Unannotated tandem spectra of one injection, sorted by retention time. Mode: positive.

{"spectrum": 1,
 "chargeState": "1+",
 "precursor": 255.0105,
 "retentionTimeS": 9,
 "ions": [[50.0155,4.3],[51.0233,7.8],[55.9347,5.8],[56.9651,100.0],[73.9913,4.8],[74.9754,5.7],[158.0271,3.7],[231.9949,42.0],[250.0055,44.0],[255.0116,4.8]]}

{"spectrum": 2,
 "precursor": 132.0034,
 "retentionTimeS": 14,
 "ions": [[55.9347,84.9],[71.9293,36.7],[72.9371,98.8],[90.9476,70.9],[97.0076,100.0],[99.0035,26.9],[108.9582,14.6],[113.9637,15.2],[122.0193,54.7],[125.9609,14.8]]}

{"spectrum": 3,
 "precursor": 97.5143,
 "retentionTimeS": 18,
 "ions": [[53.9395,4.9],[55.9347,100.0],[56.0497,3.9],[56.9427,5.9],[56.9651,86.7],[72.9372,87.5],[90.9476,36.3]]}

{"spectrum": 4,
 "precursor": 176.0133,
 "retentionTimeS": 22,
 "ions": [[50.0155,5.9],[51.0234,4.5],[53.0025,3.6],[55.9347,27.0],[56.9651,100.0],[57.0702,50.0],[72.9372,5.5],[90.9478,3.5],[97.0077,18.1],[125.0026,5.6]]}

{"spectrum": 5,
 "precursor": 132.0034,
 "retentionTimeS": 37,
 "ions": [[55.9347,90.9],[71.9294,24.0],[72.9371,96.3],[90.9476,100.0],[91.9243,11.5],[97.0076,95.3],[99.0034,28.6],[108.9584,13.0],[113.9638,11.1],[122.0192,47.8]]}

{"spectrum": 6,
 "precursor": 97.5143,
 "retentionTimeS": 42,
 "ions": [[55.9347,100.0],[56.9424,8.3],[56.9650,77.0],[58.9734,3.1],[72.9371,66.0],[87.0036,3.7],[90.9474,32.5]]}

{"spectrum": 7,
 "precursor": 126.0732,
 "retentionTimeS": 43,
 "ions": [[56.9651,100.0],[67.9350,2.0],[71.9519,9.8],[84.9596,67.0],[93.0367,7.3],[102.9702,23.0],[120.9807,14.9]]}

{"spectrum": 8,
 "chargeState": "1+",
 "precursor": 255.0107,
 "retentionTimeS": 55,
 "ions": [[50.0155,3.4],[51.0233,8.6],[55.9347,5.5],[56.9651,100.0],[73.9914,6.2],[74.9753,5.2],[95.0492,3.8],[231.9950,40.7],[250.0055,41.2],[255.0105,4.5]]}

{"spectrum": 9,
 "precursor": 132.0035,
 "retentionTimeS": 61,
 "ions": [[55.9347,88.2],[71.9294,23.0],[72.9371,38.1],[90.9476,100.0],[97.0076,92.4],[99.0032,33.1],[108.9583,66.3],[113.9637,22.9],[122.0192,54.1],[125.9610,20.6]]}

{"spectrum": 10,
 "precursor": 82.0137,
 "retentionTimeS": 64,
 "ions": [[56.9651,100.0],[58.9981,25.1],[71.0292,12.8],[77.0084,13.2],[80.0344,3.3]]}

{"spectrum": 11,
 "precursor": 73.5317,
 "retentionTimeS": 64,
 "ions": [[58.9981,87.6],[59.5213,100.0],[59.9988,13.0],[60.0217,11.9],[60.5202,6.8],[60.9956,7.5],[68.5265,52.2],[71.0291,76.2],[71.5295,9.7],[72.0278,6.9]]}

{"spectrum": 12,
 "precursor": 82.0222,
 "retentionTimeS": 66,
 "ions": [[56.9651,100.0],[58.9981,22.6],[71.0293,14.5],[77.0084,11.9]]}

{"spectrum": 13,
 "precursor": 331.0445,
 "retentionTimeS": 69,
 "ions": [[56.9651,100.0],[71.9519,2.8],[80.9479,3.0],[125.1075,2.2],[199.0752,2.0],[217.0864,2.0],[243.0658,2.9],[287.0551,11.9],[305.0674,2.8],[331.0479,37.8]]}

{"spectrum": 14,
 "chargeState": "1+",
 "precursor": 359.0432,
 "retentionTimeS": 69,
 "ions": [[62.9819,19.9],[96.9217,8.4],[132.0033,10.0],[146.0188,2.8],[199.9913,11.9],[204.0244,6.7],[257.0490,3.0],[269.0484,19.7],[301.0378,7.1],[359.0432,100.0]]}

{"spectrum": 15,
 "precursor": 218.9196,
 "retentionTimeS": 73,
 "ions": [[80.9477,3.5],[82.9449,100.0],[90.9766,28.8]]}

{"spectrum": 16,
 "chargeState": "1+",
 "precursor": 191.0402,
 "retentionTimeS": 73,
 "ions": [[62.9819,10.5],[91.9253,1.8],[173.0297,11.2],[191.0402,100.0]]}

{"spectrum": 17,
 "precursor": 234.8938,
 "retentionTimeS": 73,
 "ions": [[56.0498,19.2],[98.9189,100.0],[102.0548,13.5],[160.0612,4.1]]}

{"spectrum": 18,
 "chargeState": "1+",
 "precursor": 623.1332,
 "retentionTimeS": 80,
 "ions": [[56.9651,100.0],[72.9597,5.0],[142.0175,3.5],[146.0125,3.1],[287.0546,8.5],[305.0653,4.2],[331.0447,55.6],[332.0470,4.3],[349.0527,4.1],[623.1343,14.6]]}

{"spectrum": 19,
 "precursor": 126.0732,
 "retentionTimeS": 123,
 "ions": [[56.9651,100.0],[71.9520,10.3],[84.9596,67.7],[93.0366,13.0],[102.9702,24.9],[120.9808,14.3]]}

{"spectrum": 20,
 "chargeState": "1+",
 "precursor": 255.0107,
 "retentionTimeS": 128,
 "ions": [[50.0155,4.1],[51.0233,7.7],[56.9650,100.0],[73.9912,5.5],[74.9753,6.0],[95.0490,5.8],[230.9925,9.6],[231.9948,39.8],[250.0057,36.7],[255.0087,4.3]]}

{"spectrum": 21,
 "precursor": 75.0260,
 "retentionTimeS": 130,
 "ions": [[51.3671,42.7],[56.9650,100.0],[59.2356,47.9],[62.9898,95.0],[75.0259,62.0]]}

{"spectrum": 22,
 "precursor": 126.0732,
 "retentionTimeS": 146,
 "ions": [[56.9651,100.0],[71.9520,11.2],[84.9597,69.2],[93.0366,12.6],[102.9703,22.9],[120.9808,12.8]]}

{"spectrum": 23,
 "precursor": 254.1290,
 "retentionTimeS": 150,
 "ions": [[51.0233,4.5],[55.9348,4.1],[56.9651,100.0],[73.9914,7.2],[84.0807,3.1],[95.0488,3.4],[158.0273,3.1],[183.1744,2.9],[231.9948,34.2],[250.0056,37.8]]}

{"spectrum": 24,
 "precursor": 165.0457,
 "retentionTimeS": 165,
 "ions": [[50.0155,13.2],[53.0025,5.6],[55.9348,3.7],[56.9651,100.0],[57.0702,58.9],[73.9914,6.7],[95.0495,3.4],[118.9629,4.5],[141.9787,5.7],[142.9674,3.2]]}

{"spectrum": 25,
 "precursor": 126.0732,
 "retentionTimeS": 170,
 "ions": [[56.9651,100.0],[71.9519,13.5],[84.9596,70.8],[93.0365,11.6],[102.9702,23.1],[120.9807,15.4]]}

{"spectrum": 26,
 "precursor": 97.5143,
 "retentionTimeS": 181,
 "ions": [[54.9376,4.9],[55.9347,80.1],[56.9424,7.9],[56.9650,100.0],[57.0248,4.0],[72.9371,59.6],[90.9478,38.5]]}

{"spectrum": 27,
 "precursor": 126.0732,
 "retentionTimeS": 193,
 "ions": [[56.9651,100.0],[71.9519,12.8],[75.0261,2.2],[84.9597,64.1],[93.0366,14.7],[102.9702,25.5],[120.9808,14.8]]}

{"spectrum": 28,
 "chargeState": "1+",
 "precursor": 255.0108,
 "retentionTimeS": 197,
 "ions": [[51.0233,4.7],[55.9348,3.3],[56.9651,100.0],[73.9914,4.3],[91.9225,3.4],[194.7744,3.2],[214.0879,3.2],[231.9946,33.3],[250.0062,29.2],[255.0113,3.7]]}

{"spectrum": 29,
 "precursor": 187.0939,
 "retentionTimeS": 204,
 "ions": [[50.0155,8.0],[53.0025,6.0],[55.9347,61.1],[56.9650,100.0],[57.0701,69.5],[72.9373,6.2],[73.9914,8.0],[88.0214,12.6],[90.9477,10.1],[187.0948,12.5]]}

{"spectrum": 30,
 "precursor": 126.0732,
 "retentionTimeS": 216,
 "ions": [[56.9651,100.0],[71.9518,11.5],[79.0211,2.8],[84.9597,66.5],[93.0366,21.3],[102.9702,24.9],[120.9807,12.4]]}

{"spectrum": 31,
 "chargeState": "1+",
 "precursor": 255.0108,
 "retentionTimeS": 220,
 "ions": [[50.0155,2.7],[51.0234,8.8],[53.0389,4.5],[56.9651,100.0],[73.9913,6.5],[95.0489,5.8],[158.0258,3.9],[231.9948,30.2],[250.0057,36.5],[255.0116,2.7]]}

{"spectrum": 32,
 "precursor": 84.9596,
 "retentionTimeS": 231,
 "ions": [[56.9651,100.0],[65.0924,3.8],[71.9520,16.2],[84.9597,22.7]]}

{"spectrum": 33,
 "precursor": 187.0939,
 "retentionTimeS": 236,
 "ions": [[53.0026,5.4],[55.9347,51.4],[56.9650,100.0],[57.0702,66.2],[72.9373,5.8],[73.9913,12.9],[88.0217,6.2],[187.0941,69.5]]}

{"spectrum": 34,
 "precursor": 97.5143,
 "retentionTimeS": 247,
 "ions": [[55.9347,66.7],[56.9424,5.3],[56.9651,100.0],[70.9420,4.0],[72.9372,43.2],[73.0275,3.3],[90.9476,16.8]]}

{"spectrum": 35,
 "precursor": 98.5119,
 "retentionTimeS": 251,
 "ions": [[55.9347,31.0],[56.9651,100.0],[72.9372,11.3],[91.9232,10.1]]}

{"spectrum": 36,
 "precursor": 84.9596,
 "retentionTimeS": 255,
 "ions": [[53.6473,3.5],[56.9651,100.0],[63.6329,3.7],[68.7556,3.9],[71.9517,14.2],[79.5412,3.5],[84.9598,20.8]]}

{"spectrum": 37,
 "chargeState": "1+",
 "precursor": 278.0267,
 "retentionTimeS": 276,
 "ions": [[51.0231,3.6],[56.9651,100.0],[73.9912,4.8],[97.0048,4.6],[153.8608,4.4],[231.9950,40.1],[236.0699,11.3],[237.0747,4.7],[250.0059,44.9]]}

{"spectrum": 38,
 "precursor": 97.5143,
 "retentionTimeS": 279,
 "ions": [[55.9347,32.2],[56.9426,2.7],[56.9651,100.0],[66.9252,2.1],[72.9371,22.1],[90.9476,11.6]]}

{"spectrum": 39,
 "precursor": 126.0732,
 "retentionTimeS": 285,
 "ions": [[56.9651,100.0],[71.9519,10.1],[75.0261,3.1],[79.0211,2.3],[84.9597,69.7],[93.0367,23.3],[102.9703,20.9],[120.9808,13.3],[126.0733,2.2]]}

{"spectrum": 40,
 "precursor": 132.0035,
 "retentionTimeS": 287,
 "ions": [[55.9347,67.4],[56.9652,19.6],[71.9294,10.2],[72.9372,58.9],[86.0964,28.2],[90.9477,36.1],[97.0075,100.0],[99.0030,43.8],[113.9635,10.3],[122.0190,44.9]]}

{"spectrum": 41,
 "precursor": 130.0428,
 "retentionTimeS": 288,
 "ions": [[53.0026,16.1],[55.9347,46.1],[57.0701,21.0],[60.9579,16.9],[71.9294,8.8],[72.9370,7.6],[88.9525,15.9],[90.9474,7.0],[97.0076,100.0],[120.0232,7.1]]}

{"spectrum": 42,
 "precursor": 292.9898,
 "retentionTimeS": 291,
 "ions": [[56.9651,100.0],[132.0653,13.2],[160.0606,18.7],[178.0179,5.4],[180.0334,5.1],[196.0276,21.0],[198.0434,11.9],[208.0268,3.9],[224.0225,14.9],[287.9838,30.0]]}

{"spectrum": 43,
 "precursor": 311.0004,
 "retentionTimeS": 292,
 "ions": [[54.0135,4.9],[56.9651,100.0],[132.8214,5.9],[169.1301,5.8],[180.0329,8.3],[196.0280,11.3],[198.0437,7.7],[224.0236,10.9],[287.9842,39.8],[305.9958,10.1]]}

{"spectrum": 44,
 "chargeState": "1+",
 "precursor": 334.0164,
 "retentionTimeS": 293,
 "ions": [[56.9651,100.0],[83.9757,9.3],[178.0182,7.5],[180.0334,6.4],[196.0282,14.4],[198.0438,17.4],[224.0233,20.3],[287.9848,30.1],[305.9948,13.6],[311.0010,8.7]]}

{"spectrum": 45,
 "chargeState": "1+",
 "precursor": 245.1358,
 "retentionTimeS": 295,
 "ions": [[55.9476,5.4],[56.9651,10.5],[73.8844,6.4],[75.0166,6.3],[85.0283,37.2],[91.9215,9.6],[91.9265,11.7],[92.8627,7.0],[245.1357,100.0]]}

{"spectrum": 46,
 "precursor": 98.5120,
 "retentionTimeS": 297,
 "ions": [[55.9347,36.6],[56.9650,100.0],[72.9371,33.6],[91.9238,9.5]]}

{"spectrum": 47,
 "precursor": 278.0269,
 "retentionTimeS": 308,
 "ions": [[56.9651,100.0],[68.0208,4.2],[73.9914,6.5],[74.9753,4.1],[79.9228,3.5],[231.9942,37.6],[236.0704,6.7],[250.0054,45.6],[253.8694,4.1],[255.0135,4.8]]}

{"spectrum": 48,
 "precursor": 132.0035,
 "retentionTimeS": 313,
 "ions": [[55.9348,55.6],[56.9651,38.4],[72.9372,80.4],[86.0965,13.5],[88.0212,13.0],[90.9478,40.5],[97.0076,100.0],[99.0032,30.1],[113.9634,12.8],[122.0191,56.2]]}

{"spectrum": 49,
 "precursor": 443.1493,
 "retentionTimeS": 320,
 "ions": [[62.9819,2.4],[91.9202,1.2],[91.9253,1.8],[103.0387,11.3],[107.9196,1.1],[353.1809,1.5],[385.1442,27.6],[386.1482,4.3],[399.1858,4.2],[443.1500,100.0]]}

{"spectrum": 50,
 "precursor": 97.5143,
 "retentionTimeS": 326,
 "ions": [[55.9347,31.3],[56.9651,100.0],[72.9372,22.5],[90.9476,10.6]]}

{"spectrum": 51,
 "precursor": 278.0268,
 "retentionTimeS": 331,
 "ions": [[56.9651,100.0],[73.9918,4.0],[91.9207,7.9],[91.9255,5.3],[140.9902,3.8],[183.9738,5.0],[231.9953,47.1],[236.0711,10.0],[250.0053,34.2]]}

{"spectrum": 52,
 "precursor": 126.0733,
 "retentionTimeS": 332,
 "ions": [[56.9651,100.0],[71.9519,11.5],[75.0262,7.4],[79.0211,4.2],[84.9596,72.1],[93.0366,41.3],[94.0360,3.0],[102.9702,26.2],[120.9807,12.8],[126.0731,3.6]]}

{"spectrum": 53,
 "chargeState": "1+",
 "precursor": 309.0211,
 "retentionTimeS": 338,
 "ions": [[56.9651,100.0],[119.8976,5.0],[181.0177,22.3],[184.0046,12.4],[199.0277,80.8],[201.0434,20.0],[217.0378,18.9],[262.9899,27.1],[281.0006,55.1],[286.0042,7.5]]}

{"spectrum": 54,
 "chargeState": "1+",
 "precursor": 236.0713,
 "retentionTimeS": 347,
 "ions": [[56.9650,100.0],[93.0989,6.3],[116.1261,6.0],[231.9954,11.6],[236.0723,10.2]]}

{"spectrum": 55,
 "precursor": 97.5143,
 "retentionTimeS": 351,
 "ions": [[55.9347,27.8],[56.9651,100.0],[72.9371,17.5],[90.9476,10.3]]}

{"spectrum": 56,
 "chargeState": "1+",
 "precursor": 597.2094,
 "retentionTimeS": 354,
 "ions": [[62.9819,35.9],[77.9689,8.4],[91.9244,6.5],[103.9844,12.2],[118.9716,39.0],[162.9985,6.2],[191.0283,6.8],[374.3610,5.3],[383.0735,5.1],[597.2097,100.0]]}

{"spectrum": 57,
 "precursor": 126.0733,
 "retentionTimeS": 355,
 "ions": [[56.9651,100.0],[71.9520,11.0],[75.0260,7.5],[79.0210,4.0],[84.9597,75.1],[91.9233,3.7],[93.0366,49.5],[102.9702,25.5],[120.9809,8.6],[126.0731,3.6]]}

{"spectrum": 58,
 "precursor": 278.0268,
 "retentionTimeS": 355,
 "ions": [[56.9651,100.0],[58.9786,2.5],[63.0932,3.1],[73.9915,4.7],[86.0919,2.6],[231.9952,39.7],[236.0715,6.4],[250.0055,41.4]]}

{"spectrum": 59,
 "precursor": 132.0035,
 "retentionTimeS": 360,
 "ions": [[53.0026,19.5],[55.9347,50.6],[56.9651,55.9],[58.0736,12.5],[72.9371,64.5],[86.0962,34.2],[90.9479,14.7],[97.0076,100.0],[99.0033,36.9],[122.0192,66.6]]}

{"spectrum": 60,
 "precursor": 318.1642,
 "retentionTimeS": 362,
 "ions": [[56.9651,100.0],[77.1120,5.4],[85.0281,7.0],[95.9048,5.3],[231.9957,11.8],[295.2383,6.2],[318.1635,14.7]]}

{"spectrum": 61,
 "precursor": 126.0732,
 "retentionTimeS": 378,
 "ions": [[56.9651,100.0],[71.9519,10.1],[75.0262,8.4],[79.0210,5.7],[84.9597,70.3],[93.0366,65.4],[102.9702,23.2],[120.9809,8.0],[126.0732,4.2]]}

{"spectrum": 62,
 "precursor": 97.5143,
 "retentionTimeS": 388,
 "ions": [[55.9348,16.5],[56.9651,100.0],[72.9372,13.5],[90.9475,7.0]]}

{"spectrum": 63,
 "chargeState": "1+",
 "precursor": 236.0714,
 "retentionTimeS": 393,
 "ions": [[53.0093,5.3],[56.9651,100.0],[73.9911,9.7],[74.9756,6.2],[126.0471,6.4],[183.8375,7.5],[231.9957,12.9]]}

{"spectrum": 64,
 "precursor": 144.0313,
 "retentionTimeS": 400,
 "ions": [[56.9651,75.5],[62.9292,36.6],[84.9597,43.3],[88.0756,14.2],[97.0077,100.0],[102.9702,21.7],[120.0235,22.5],[120.9811,10.0],[121.9661,15.1],[122.0192,60.6]]}

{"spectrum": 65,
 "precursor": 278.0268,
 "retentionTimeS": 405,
 "ions": [[56.9651,100.0],[73.9913,5.5],[74.9754,6.2],[149.0234,3.2],[231.9950,47.9],[236.0715,10.9],[250.0056,51.3],[251.0082,3.5],[255.0113,10.4],[273.0223,6.6]]}

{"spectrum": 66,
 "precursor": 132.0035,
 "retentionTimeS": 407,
 "ions": [[55.9347,41.0],[56.9651,67.6],[72.9372,58.6],[86.0965,14.9],[88.0215,9.1],[90.9476,35.4],[97.0076,100.0],[99.0033,41.0],[113.9634,8.8],[122.0191,38.4]]}

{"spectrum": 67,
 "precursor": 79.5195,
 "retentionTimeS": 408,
 "ions": [[53.0026,17.8],[56.9651,100.0],[63.9978,4.4],[77.9051,2.7]]}

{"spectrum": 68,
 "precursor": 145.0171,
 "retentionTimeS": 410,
 "ions": [[56.9651,100.0],[62.9293,9.7],[84.9596,6.1],[88.0757,2.7],[97.0077,24.7],[119.0016,4.6],[121.9660,4.5],[122.0193,19.8],[137.0123,4.7]]}

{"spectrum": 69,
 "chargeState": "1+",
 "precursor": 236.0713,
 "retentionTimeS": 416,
 "ions": [[56.9650,100.0],[70.0691,3.5],[73.9918,5.7],[92.9617,4.9],[156.1614,4.4],[231.9954,27.4],[236.0721,8.3]]}

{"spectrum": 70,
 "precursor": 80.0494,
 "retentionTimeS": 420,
 "ions": [[53.0025,27.1],[56.9651,100.0],[80.0494,15.6]]}

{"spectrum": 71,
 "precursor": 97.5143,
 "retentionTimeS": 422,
 "ions": [[55.9347,16.8],[56.9651,100.0],[72.9372,12.4],[90.9476,6.4]]}

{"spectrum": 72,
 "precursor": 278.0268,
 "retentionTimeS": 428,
 "ions": [[56.9651,100.0],[65.0730,2.2],[73.9911,2.8],[231.9953,30.6],[236.0714,4.8],[250.0058,40.1],[255.0112,7.8]]}

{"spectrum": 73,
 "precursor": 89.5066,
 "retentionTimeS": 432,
 "ions": [[55.9347,52.0],[56.9651,100.0],[58.0951,4.8],[64.2801,4.4],[72.9372,39.8],[83.5020,6.0]]}

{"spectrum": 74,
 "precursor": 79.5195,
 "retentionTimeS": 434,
 "ions": [[50.4226,3.7],[53.0026,22.8],[54.2973,3.3],[56.9651,100.0],[63.9980,5.3],[66.7579,3.3]]}

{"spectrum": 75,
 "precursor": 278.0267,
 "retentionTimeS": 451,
 "ions": [[56.9651,100.0],[73.9914,4.1],[83.9184,2.7],[91.9249,4.3],[148.0513,3.0],[175.0526,3.2],[195.9752,3.6],[231.9950,47.3],[236.0730,9.5],[250.0055,41.8]]}

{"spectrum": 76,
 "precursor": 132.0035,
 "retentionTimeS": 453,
 "ions": [[55.9347,26.6],[56.9652,14.7],[57.9351,12.9],[72.9371,19.6],[86.0963,18.4],[90.9476,28.7],[97.0076,100.0],[99.0033,37.3],[108.9584,12.0],[122.0192,56.4]]}

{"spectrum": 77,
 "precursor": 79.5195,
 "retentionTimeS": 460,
 "ions": [[53.0026,28.3],[56.1591,3.9],[56.9651,100.0],[60.6657,3.8],[63.3421,4.1],[63.9979,7.3],[72.9162,4.3],[76.1477,4.4],[77.9577,3.7]]}

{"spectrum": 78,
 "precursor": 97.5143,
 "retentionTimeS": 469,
 "ions": [[55.9346,13.4],[56.9651,100.0],[72.9372,16.9],[90.9476,7.5]]}

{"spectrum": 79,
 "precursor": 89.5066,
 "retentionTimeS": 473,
 "ions": [[54.9376,3.7],[55.9347,64.9],[56.9651,100.0],[57.9352,3.7],[72.9372,34.0]]}

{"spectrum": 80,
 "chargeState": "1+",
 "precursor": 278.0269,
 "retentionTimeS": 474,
 "ions": [[56.9651,100.0],[71.8799,2.3],[73.9913,6.4],[231.9950,57.8],[236.0703,4.2],[250.0055,43.9],[255.0111,11.1]]}

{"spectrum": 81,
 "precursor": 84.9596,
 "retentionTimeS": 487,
 "ions": [[53.0025,4.8],[54.9083,5.2],[56.9651,100.0],[84.9596,19.3]]}

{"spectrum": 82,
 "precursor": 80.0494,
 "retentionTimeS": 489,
 "ions": [[53.0025,45.9],[55.9186,3.3],[56.9651,100.0],[63.9981,4.9],[80.0495,19.4]]}

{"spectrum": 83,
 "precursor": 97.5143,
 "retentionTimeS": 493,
 "ions": [[55.9347,17.2],[56.9651,100.0],[72.9371,16.7],[90.9478,6.9]]}

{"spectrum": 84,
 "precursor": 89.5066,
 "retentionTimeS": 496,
 "ions": [[55.9347,84.5],[56.9650,100.0],[57.9350,5.2],[72.9372,43.0]]}

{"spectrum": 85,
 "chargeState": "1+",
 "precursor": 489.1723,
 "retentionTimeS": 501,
 "ions": [[56.9651,100.0],[172.9427,6.2],[190.9531,10.9],[195.9582,3.3],[213.9696,4.3],[407.1172,2.4],[425.1312,7.2],[443.1406,18.8],[466.1572,3.1],[484.1641,2.8]]}

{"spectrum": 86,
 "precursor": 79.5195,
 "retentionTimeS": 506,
 "ions": [[53.0026,45.2],[56.9651,100.0],[63.9979,7.3],[64.3565,3.9],[68.0981,4.5]]}

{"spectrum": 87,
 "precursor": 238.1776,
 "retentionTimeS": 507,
 "ions": [[50.9422,6.2],[56.9651,100.0],[73.9915,9.1],[123.9101,7.1],[231.9947,8.2],[238.1774,63.5]]}

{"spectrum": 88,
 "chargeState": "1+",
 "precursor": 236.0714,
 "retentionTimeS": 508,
 "ions": [[55.9346,5.6],[56.9651,100.0],[62.0121,4.6],[105.9050,5.5],[199.1901,6.3],[231.9958,26.3],[236.0719,11.0]]}

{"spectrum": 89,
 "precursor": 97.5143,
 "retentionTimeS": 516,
 "ions": [[55.9347,17.5],[56.9651,100.0],[72.9372,17.9],[90.9477,4.3],[95.8960,2.1]]}

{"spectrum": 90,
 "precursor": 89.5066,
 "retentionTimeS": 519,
 "ions": [[55.9347,76.0],[56.0477,3.3],[56.9651,100.0],[57.9351,5.8],[72.9371,49.1]]}

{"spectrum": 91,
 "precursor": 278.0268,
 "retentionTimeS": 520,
 "ions": [[56.9651,100.0],[73.9913,5.6],[100.0094,2.7],[145.9614,2.7],[231.9955,36.3],[236.0718,11.3],[237.0758,3.4],[250.0055,43.4],[251.0067,3.0],[255.0105,3.9]]}

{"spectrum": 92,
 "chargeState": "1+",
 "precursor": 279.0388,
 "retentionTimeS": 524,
 "ions": [[56.9651,100.0],[73.9912,4.2],[231.9956,33.3],[232.9973,5.2],[250.0057,26.5],[251.0070,7.1],[279.0395,34.4]]}

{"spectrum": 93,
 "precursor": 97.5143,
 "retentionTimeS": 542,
 "ions": [[55.9347,14.6],[56.9651,100.0],[72.9371,13.6],[90.9476,2.6]]}

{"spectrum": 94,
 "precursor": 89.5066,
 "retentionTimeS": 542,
 "ions": [[55.9347,79.2],[56.9651,100.0],[72.9371,54.0],[85.0432,4.4]]}

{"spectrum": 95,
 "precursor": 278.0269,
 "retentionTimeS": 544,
 "ions": [[56.9651,100.0],[73.9914,4.4],[74.9754,4.9],[213.9844,3.3],[231.9950,47.5],[232.9981,3.8],[236.0715,10.6],[250.0056,48.0],[255.0106,8.9],[273.0213,4.9]]}

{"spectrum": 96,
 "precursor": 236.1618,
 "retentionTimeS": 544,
 "ions": [[55.9349,3.6],[56.9651,100.0],[57.0704,3.4],[60.0045,2.9],[66.0295,3.2],[73.9915,5.8],[174.8156,3.2],[231.9952,30.9],[233.8964,3.7],[236.1629,26.3]]}

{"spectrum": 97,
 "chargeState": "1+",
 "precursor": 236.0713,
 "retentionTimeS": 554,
 "ions": [[56.9651,100.0],[73.9915,5.9],[126.0929,5.7],[185.2137,4.9],[196.1697,8.4],[231.9948,24.9]]}

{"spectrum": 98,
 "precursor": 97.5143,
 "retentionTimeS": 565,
 "ions": [[55.9348,21.9],[56.9651,100.0],[72.9371,15.4],[90.9478,4.3],[91.9236,17.3]]}

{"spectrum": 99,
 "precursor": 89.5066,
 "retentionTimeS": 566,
 "ions": [[55.9347,100.0],[56.9651,76.4],[57.9351,9.0],[72.9372,68.6]]}

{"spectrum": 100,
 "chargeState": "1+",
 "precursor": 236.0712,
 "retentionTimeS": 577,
 "ions": [[55.9347,4.6],[56.9651,100.0],[60.9220,4.3],[73.9916,4.3],[74.9753,5.0],[133.9715,4.0],[231.9955,32.8],[236.0710,5.0]]}

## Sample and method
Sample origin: Homo sapiens
Instrument: Q Exactive
Clinical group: first episode psychosis
Material: plasma
Title: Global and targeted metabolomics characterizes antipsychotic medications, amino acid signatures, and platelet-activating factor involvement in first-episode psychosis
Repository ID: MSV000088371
